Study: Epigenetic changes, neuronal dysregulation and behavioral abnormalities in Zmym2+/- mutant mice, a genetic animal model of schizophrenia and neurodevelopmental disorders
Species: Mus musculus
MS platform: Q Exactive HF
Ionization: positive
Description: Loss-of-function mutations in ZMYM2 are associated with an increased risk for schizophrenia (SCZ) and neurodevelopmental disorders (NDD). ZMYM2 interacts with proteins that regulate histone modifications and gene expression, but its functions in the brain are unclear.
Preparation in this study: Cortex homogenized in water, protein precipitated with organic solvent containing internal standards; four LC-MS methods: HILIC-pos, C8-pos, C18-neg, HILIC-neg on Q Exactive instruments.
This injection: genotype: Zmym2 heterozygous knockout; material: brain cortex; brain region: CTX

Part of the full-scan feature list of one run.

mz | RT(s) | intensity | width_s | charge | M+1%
715.064 | 234 | 4.5e5 | 11 | - | -
80.049 | 234 | 4.1e5 | 3 | - | -
154.044 | 234 | 1.2e6 | 5 | 1 | 10
206.102 | 234 | 7.2e5 | 7 | - | -
80.049 | 235 | 5.5e5 | 1 | - | -
154.038 | 235 | 3.3e5 | 6 | - | -
399.347 | 235 | 2.6e5 | 17 | - | -
176.056 | 235 | 2.9e5 | 6 | - | -
556.442 | 235 | 2.5e5 | 8 | 1 | 34
116.071 | 235 | 2.4e5 | 11 | - | -
148.061 | 235 | 2.3e5 | 6 | - | -
198.185 | 236 | 1.8e6 | 6 | - | -
359.254 | 236 | 1.3e6 | 9 | 1 | 25
315.228 | 236 | 3.9e5 | 10 | - | -
275.106 | 236 | 3.7e5 | 11 | - | -
119.061 | 236 | 3.7e5 | 8 | - | -
123.443 | 236 | 3.7e5 | 9 | - | -
122.670 | 236 | 3.5e5 | 6 | - | -
297.217 | 236 | 2.9e5 | 10 | - | -
151.097 | 236 | 2.1e6 | 2 | - | -
100.076 | 237 | 2.3e6 | 4 | - | -
215.093 | 237 | 7.3e5 | 4 | - | -
326.252 | 237 | 2.4e5 | 2 | - | -
79.042 | 237 | 9.3e5 | 5 | - | -
80.049 | 237 | 6.9e5 | 4 | - | -
631.122 | 237 | 9.4e5 | 7 | - | -
78.034 | 238 | 3.2e5 | 1 | - | -
78.034 | 239 | 2.7e5 | 3 | - | -
226.165 | 239 | 4.9e5 | 5 | - | -
100.076 | 240 | 2.3e6 | 3 | - | -
175.023 | 240 | 4.3e5 | 8 | - | -
325.248 | 240 | 1.1e6 | 7 | - | -
479.089 | 240 | 2.4e5 | 6 | - | -
243.170 | 241 | 5.2e5 | 10 | - | -
168.123 | 241 | 2.3e6 | 4 | - | -
345.238 | 241 | 1.4e6 | 10 | - | -
226.165 | 241 | 5.6e5 | 8 | - | -
149.074 | 241 | 3.6e5 | 12 | - | -
215.093 | 242 | 7.6e5 | 2 | - | -
100.076 | 242 | 2.3e6 | 2 | - | -
